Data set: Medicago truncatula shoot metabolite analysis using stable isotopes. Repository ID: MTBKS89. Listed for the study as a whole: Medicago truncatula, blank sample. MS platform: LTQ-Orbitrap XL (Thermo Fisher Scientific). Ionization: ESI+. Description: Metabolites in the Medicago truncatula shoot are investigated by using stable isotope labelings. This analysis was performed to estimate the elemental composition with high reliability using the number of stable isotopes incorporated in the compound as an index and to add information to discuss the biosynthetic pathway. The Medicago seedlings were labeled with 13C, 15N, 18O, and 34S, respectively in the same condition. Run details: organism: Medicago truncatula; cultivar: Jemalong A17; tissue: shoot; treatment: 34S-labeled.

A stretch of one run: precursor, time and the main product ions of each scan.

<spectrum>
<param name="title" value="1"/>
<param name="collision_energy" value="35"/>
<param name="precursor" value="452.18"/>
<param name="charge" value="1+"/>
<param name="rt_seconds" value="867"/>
<mass>141.02 163.14 177.11 181.03 189.04 207.07 216.95 219.32 231.15 235.13 237.20 249.14 255.00 259.09 267.10 272.96 277.10 294.35 295.07 302.41 303.09 305.18 320.18 339.11 389.23 399.02 434.18 443.13</mass>
<i>718 475 477 435 368 2165 735 690 1262 384 5600 1308 2317 1083 9999 2973 891 744 1592 1157 4897 812 743 581 365 737 960 468</i>
</spectrum>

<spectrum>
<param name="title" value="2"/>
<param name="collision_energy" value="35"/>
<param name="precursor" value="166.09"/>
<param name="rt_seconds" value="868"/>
<mass>120.07 124.00 125.00 145.29 147.96 149.09</mass>
<i>9999 315 103 165 182 615</i>
</spectrum>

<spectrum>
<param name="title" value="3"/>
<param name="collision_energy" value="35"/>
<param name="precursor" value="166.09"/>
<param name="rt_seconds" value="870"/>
<mass>120.03 124.06 125.02 148.00 149.02 154.31</mass>
<i>9999 248 120 168 604 103</i>
</spectrum>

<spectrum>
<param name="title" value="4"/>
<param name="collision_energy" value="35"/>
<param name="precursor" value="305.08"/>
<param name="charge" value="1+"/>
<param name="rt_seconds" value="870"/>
<mass>146.18 157.16 158.11 173.19 202.12 243.13 259.17 261.17 269.31 287.08 295.93</mass>
<i>226 147 3430 102 356 490 574 9999 107 5209 139</i>
</spectrum>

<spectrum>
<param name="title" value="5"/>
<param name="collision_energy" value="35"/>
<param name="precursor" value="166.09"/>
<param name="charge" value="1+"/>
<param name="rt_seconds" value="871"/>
<mass>102.07 120.20 124.02 148.00 149.08</mass>
<i>147 9999 187 112 392</i>
</spectrum>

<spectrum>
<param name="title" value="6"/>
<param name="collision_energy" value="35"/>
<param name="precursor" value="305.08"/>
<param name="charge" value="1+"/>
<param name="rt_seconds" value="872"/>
<mass>146.08 157.40 158.10 173.13 201.06 202.07 215.13 243.12 259.10 261.15 269.05 287.06 288.17 289.18 296.18</mass>
<i>245 204 3108 113 111 324 102 410 631 9999 248 5356 119 101 114</i>
</spectrum>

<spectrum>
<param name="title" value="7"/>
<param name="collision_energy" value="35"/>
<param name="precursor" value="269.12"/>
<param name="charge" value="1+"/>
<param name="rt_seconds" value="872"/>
<mass>112.06 113.05 163.09 166.24 191.18 207.11 209.14 210.18 223.16 224.23 225.28 227.04 228.00 233.15 234.07 235.05 239.25 240.23 241.20 251.30 252.15 255.23 259.98 269.31</mass>
<i>238 456 184 138 601 242 9999 1794 207 223 113 304 130 198 142 198 102 110 277 2639 4492 302 308 125</i>
</spectrum>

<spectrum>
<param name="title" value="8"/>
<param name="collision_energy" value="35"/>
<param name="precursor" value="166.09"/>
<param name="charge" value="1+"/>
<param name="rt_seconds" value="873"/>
<mass>102.09 120.07 121.12 124.05 125.33 125.96 137.01 139.08 144.45 145.26 146.98 148.01 149.02 150.06 153.27 154.28 156.15</mass>
<i>269 9999 846 244 320 2015 123 136 826 217 204 168 696 116 337 159 150</i>
</spectrum>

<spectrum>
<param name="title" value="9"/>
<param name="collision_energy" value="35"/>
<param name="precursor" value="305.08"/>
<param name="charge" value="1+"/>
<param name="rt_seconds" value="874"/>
<mass>143.03 146.19 157.19 158.08 173.12 182.19 202.19 215.05 216.14 229.14 243.07 259.15 261.07 262.12 264.05 269.21 277.58 283.35 287.10 288.24 289.55 295.75 296.50</mass>
<i>123 227 137 3330 186 222 341 132 159 120 478 611 9999 108 129 481 121 126 5659 123 165 119 110</i>
</spectrum>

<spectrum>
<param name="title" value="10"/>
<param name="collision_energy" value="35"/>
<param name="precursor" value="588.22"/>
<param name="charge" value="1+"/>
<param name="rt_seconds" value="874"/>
<mass>226.23 227.19 244.18 327.26 344.28 345.31 423.12 438.21 456.25 459.15 474.37 542.23 544.38 552.31 553.22 570.16 571.30</mass>
<i>246 594 1406 3081 648 1071 136 163 3576 118 364 141 156 239 669 4072 9999</i>
</spectrum>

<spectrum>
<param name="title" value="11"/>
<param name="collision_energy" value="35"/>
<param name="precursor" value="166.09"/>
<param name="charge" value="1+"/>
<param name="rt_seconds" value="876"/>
<mass>101.98 120.08 121.08 124.04 125.18 125.97 144.50 148.06 149.04 153.36</mass>
<i>184 9999 839 105 107 1182 419 133 611 268</i>
</spectrum>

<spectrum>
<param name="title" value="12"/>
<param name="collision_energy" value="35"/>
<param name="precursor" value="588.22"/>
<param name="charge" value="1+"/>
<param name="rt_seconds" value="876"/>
<mass>226.25 227.20 244.24 327.19 344.23 345.21 428.07 438.31 456.24 474.32 499.37 542.12 544.31 552.47 553.36 570.21 571.23</mass>
<i>265 710 1172 3047 765 1557 111 101 3669 626 116 165 155 301 651 4475 9999</i>
</spectrum>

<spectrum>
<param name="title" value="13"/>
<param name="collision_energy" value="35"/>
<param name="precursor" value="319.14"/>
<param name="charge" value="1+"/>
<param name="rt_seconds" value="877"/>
<mass>148.09 157.20 185.16 187.13 199.24 213.19 214.26 229.18 247.24 249.40 253.04 255.13 261.09 269.40 273.16 274.15 275.20 277.98 296.32 300.51 301.27 302.22 303.51 304.58 306.75 310.06 311.18 312.62</mass>
<i>418 9999 1003 836 432 446 443 552 520 540 526 648 1127 598 1686 734 1017 536 476 2812 5790 1452 927 594 508 2358 482 627</i>
</spectrum>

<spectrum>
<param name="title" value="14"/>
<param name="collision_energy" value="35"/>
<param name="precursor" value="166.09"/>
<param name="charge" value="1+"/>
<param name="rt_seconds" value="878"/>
<mass>120.05 121.04 125.90 144.47 149.06</mass>
<i>9999 799 319 125 484</i>
</spectrum>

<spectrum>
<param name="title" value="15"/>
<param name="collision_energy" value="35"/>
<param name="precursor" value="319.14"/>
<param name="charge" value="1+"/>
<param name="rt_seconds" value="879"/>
<mass>148.09 157.13 185.20 191.00 208.30 213.20 216.12 229.26 231.20 247.33 248.29 257.29 259.13 261.14 269.29 273.23 274.54 275.33 277.78 289.30 290.29 296.77 301.10 302.37 309.69 310.40 312.50 319.36</mass>
<i>671 9999 557 224 291 258 221 285 372 473 288 338 350 446 329 1056 229 502 353 245 232 452 3725 938 496 795 372 327</i>
</spectrum>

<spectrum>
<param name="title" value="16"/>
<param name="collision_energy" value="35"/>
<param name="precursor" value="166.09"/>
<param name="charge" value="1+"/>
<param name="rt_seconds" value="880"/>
<mass>120.04 121.08 149.09</mass>
<i>9999 756 415</i>
</spectrum>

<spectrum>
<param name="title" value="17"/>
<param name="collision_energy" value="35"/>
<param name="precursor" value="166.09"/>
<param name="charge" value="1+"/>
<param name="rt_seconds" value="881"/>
<mass>120.00 121.08 149.00</mass>
<i>9999 854 467</i>
</spectrum>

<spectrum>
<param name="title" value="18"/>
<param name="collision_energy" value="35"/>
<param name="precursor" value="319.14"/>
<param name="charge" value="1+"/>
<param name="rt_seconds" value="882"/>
<mass>140.26 148.10 154.24 157.11 166.99 175.34 185.14 187.44 199.25 216.34 229.27 231.13 249.33 253.50 257.36 261.14 262.29 273.01 274.17 275.20 287.14 288.96 290.44 301.08 302.18 309.70 310.53 319.20</mass>
<i>224 794 158 9999 159 144 818 160 309 223 217 144 234 140 311 402 193 497 184 335 160 161 272 1618 505 561 359 354</i>
</spectrum>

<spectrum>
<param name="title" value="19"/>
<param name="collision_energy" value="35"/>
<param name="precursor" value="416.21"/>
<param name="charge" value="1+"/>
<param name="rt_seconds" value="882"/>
<mass>145.07 162.93 166.12 180.88 218.88 235.19 236.86 251.26 254.18 270.96 288.87 324.98 342.14 342.97 353.16 356.64 370.25 371.36 372.28 380.38 381.08 397.81 398.76 407.32</mass>
<i>618 2044 139 1038 1940 318 3405 100 129 156 589 9999 438 1249 132 114 773 216 180 246 139 531 3730 116</i>
</spectrum>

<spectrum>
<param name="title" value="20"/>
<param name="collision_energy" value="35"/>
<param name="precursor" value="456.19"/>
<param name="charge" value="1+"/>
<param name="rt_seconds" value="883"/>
<mass>166.10 410.47 412.24 420.34 421.14 438.16 446.61</mass>
<i>9999 107 112 136 127 1020 196</i>
</spectrum>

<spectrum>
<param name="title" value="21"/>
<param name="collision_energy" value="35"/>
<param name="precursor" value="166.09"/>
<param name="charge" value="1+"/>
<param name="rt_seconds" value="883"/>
<mass>120.04 121.12 148.99</mass>
<i>9999 774 503</i>
</spectrum>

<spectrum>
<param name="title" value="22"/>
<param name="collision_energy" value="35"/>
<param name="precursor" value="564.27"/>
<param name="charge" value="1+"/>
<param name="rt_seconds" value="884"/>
<mass>166.07 324.95 490.41</mass>
<i>9999 513 227</i>
</spectrum>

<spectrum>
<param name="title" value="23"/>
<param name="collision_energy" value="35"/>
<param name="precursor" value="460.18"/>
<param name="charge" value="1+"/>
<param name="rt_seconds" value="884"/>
<mass>166.07 442.27</mass>
<i>9999 185</i>
</spectrum>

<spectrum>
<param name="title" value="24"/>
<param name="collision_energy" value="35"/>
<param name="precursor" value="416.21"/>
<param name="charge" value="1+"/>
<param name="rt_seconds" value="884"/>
<mass>145.00 163.07 165.96 180.24 180.98 218.23 218.87 235.17 236.30 236.97 251.24 271.10 287.40 288.99 324.97 341.50 342.18 342.93 353.27 356.98 370.24 371.20 380.61 381.25 397.09 398.26 399.00 406.99</mass>
<i>403 2282 158 251 972 296 1616 313 615 2705 135 335 110 574 9999 163 178 1232 218 109 565 181 476 128 242 1538 2407 114</i>
</spectrum>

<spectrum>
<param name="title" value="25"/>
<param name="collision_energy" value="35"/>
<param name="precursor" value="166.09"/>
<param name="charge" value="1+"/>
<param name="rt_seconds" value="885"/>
<mass>120.07 121.07 149.02</mass>
<i>9999 795 464</i>
</spectrum>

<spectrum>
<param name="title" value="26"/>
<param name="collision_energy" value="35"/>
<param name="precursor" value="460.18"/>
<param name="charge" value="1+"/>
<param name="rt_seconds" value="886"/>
<mass>166.08 442.13</mass>
<i>9999 167</i>
</spectrum>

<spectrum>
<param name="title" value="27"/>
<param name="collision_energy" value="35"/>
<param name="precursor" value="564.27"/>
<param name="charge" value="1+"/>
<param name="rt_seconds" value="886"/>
<mass>166.06 219.01 324.95 399.11 417.20 472.09 490.04</mass>
<i>9999 104 595 124 122 138 318</i>
</spectrum>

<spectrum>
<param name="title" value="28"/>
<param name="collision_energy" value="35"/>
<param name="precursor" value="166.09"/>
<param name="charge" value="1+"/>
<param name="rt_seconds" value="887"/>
<mass>120.06 121.06 149.08</mass>
<i>9999 798 471</i>
</spectrum>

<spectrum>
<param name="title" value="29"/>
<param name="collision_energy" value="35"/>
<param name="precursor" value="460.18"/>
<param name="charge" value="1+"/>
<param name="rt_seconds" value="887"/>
<mass>166.07 442.18</mass>
<i>9999 206</i>
</spectrum>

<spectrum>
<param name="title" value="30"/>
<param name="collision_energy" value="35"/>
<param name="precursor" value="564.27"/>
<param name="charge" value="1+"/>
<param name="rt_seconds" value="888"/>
<mass>166.11 318.18 324.95 332.24 399.07 404.29 417.10 425.68 440.46 454.91 458.25 459.24 481.87 489.04 490.22 505.25 520.44 532.17 543.32 545.29 546.39 547.22 555.24</mass>
<i>9999 129 417 108 759 134 135 107 166 140 240 150 130 114 260 113 224 344 110 200 643 161 303</i>
</spectrum>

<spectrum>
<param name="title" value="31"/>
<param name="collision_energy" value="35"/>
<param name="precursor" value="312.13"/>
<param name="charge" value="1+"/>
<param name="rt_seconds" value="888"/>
<mass>104.96 127.03 231.03 248.93 259.09 266.15 276.99</mass>
<i>285 168 2612 1185 537 187 9999</i>
</spectrum>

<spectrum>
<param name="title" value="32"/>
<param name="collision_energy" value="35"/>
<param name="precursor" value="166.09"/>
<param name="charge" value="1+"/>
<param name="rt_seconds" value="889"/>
<mass>120.05 121.03 149.09</mass>
<i>9999 827 498</i>
</spectrum>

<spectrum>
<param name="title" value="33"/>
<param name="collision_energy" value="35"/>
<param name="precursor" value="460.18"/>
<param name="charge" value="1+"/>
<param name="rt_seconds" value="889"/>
<mass>166.07 442.18</mass>
<i>9999 281</i>
</spectrum>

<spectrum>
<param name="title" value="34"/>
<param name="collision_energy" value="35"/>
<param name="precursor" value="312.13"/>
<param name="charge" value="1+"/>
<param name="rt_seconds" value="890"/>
<mass>104.94 127.08 231.03 248.58 249.19 259.04 266.15 276.93</mass>
<i>305 203 2614 380 790 579 199 9999</i>
</spectrum>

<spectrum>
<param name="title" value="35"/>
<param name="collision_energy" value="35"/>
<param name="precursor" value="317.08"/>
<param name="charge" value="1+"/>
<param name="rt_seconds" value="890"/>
<mass>213.23 227.11 228.25 231.18 248.12 255.17 271.06 273.18</mass>
<i>166 325 135 720 521 199 586 9999</i>
</spectrum>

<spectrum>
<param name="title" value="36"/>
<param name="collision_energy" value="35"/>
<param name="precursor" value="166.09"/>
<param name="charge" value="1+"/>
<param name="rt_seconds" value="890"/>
<mass>120.03 121.01 149.04</mass>
<i>9999 806 479</i>
</spectrum>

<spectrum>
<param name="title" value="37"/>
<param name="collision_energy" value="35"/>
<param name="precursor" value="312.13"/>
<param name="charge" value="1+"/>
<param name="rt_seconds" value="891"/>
<mass>104.95 127.10 230.97 248.55 249.18 259.13 266.18 276.93</mass>
<i>282 221 2505 362 792 503 139 9999</i>
</spectrum>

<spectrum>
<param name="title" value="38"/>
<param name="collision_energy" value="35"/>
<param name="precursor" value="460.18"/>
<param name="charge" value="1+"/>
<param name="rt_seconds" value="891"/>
<mass>166.06 313.24 442.05</mass>
<i>9999 372 510</i>
</spectrum>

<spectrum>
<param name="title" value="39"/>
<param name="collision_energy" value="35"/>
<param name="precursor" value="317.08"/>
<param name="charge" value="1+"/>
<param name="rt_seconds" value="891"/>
<mass>227.13 231.21 248.19 255.16 271.13 273.19</mass>
<i>266 773 373 219 544 9999</i>
</spectrum>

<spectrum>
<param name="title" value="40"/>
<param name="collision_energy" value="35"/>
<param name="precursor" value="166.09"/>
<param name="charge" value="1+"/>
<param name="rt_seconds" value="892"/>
<mass>120.02 121.05 149.01</mass>
<i>9999 810 531</i>
</spectrum>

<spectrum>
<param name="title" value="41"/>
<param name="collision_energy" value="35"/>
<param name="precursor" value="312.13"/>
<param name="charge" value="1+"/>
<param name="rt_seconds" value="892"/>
<mass>105.05 127.02 231.06 248.50 249.12 259.12 266.11 276.89</mass>
<i>371 205 2374 301 853 546 253 9999</i>
</spectrum>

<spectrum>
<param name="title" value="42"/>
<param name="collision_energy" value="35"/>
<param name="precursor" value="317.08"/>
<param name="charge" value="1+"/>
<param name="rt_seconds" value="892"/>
<mass>227.15 231.21 248.26 255.23 271.05 273.17 299.32</mass>
<i>224 803 434 207 559 9999 124</i>
</spectrum>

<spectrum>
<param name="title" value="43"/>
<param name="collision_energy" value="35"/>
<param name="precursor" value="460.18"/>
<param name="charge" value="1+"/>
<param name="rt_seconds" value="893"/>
<mass>166.06 313.18 331.27 414.16 416.12 425.26 442.10 443.21 451.29</mass>
<i>9999 1589 191 143 120 121 1236 132 186</i>
</spectrum>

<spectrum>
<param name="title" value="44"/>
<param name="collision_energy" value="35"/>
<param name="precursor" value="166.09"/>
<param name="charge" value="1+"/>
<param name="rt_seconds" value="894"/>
<mass>120.07 121.04 126.02 149.05 150.01</mass>
<i>9999 749 193 526 158</i>
</spectrum>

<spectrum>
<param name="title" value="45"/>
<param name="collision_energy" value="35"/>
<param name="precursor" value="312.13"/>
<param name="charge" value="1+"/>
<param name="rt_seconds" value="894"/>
<mass>105.09 127.08 230.98 248.57 249.17 259.15 266.11 276.91</mass>
<i>359 217 2351 367 831 510 215 9999</i>
</spectrum>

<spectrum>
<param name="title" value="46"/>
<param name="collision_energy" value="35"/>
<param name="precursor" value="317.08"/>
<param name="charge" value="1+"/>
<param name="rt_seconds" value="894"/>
<mass>213.08 227.12 231.10 248.20 255.23 271.08 273.22 299.19</mass>
<i>134 435 762 343 180 676 9999 275</i>
</spectrum>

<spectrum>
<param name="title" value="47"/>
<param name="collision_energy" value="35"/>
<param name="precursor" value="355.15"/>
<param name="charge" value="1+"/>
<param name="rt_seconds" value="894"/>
<mass>136.19 164.17 182.06 302.26 311.19 319.18 320.27 336.37 337.03 338.23</mass>
<i>131 1030 9999 183 126 848 149 775 5273 178</i>
</spectrum>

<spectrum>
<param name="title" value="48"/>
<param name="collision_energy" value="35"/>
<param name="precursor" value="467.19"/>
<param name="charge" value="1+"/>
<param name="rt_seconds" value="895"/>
<mass>135.02 177.13 202.13 219.21 261.10 270.12 314.19 347.15 350.37 365.33 381.33 383.22 405.38 413.30 421.12 423.30 431.31 449.19 450.33 458.04</mass>
<i>1072 211 138 9999 133 163 333 871 163 202 2110 1285 122 352 139 708 205 1788 500 121</i>
</spectrum>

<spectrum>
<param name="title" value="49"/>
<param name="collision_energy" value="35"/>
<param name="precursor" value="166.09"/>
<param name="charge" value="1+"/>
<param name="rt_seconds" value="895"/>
<mass>120.01 121.10 126.00 144.30 149.06 150.16</mass>
<i>9999 840 289 149 447 147</i>
</spectrum>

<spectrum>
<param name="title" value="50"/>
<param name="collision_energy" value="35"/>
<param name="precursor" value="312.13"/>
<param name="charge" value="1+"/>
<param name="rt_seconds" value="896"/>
<mass>104.96 127.00 231.01 248.43 249.18 259.10 266.21 276.93</mass>
<i>276 225 2462 248 990 541 358 9999</i>
</spectrum>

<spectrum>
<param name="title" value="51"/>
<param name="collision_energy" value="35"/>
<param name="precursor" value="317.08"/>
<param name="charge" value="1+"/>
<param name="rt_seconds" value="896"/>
<mass>116.12 155.08 213.16 227.13 228.08 231.27 255.22 271.09 273.18 288.54 298.11 299.22 300.10 302.43</mass>
<i>148 122 117 320 123 672 327 678 9999 186 158 820 137 126</i>
</spectrum>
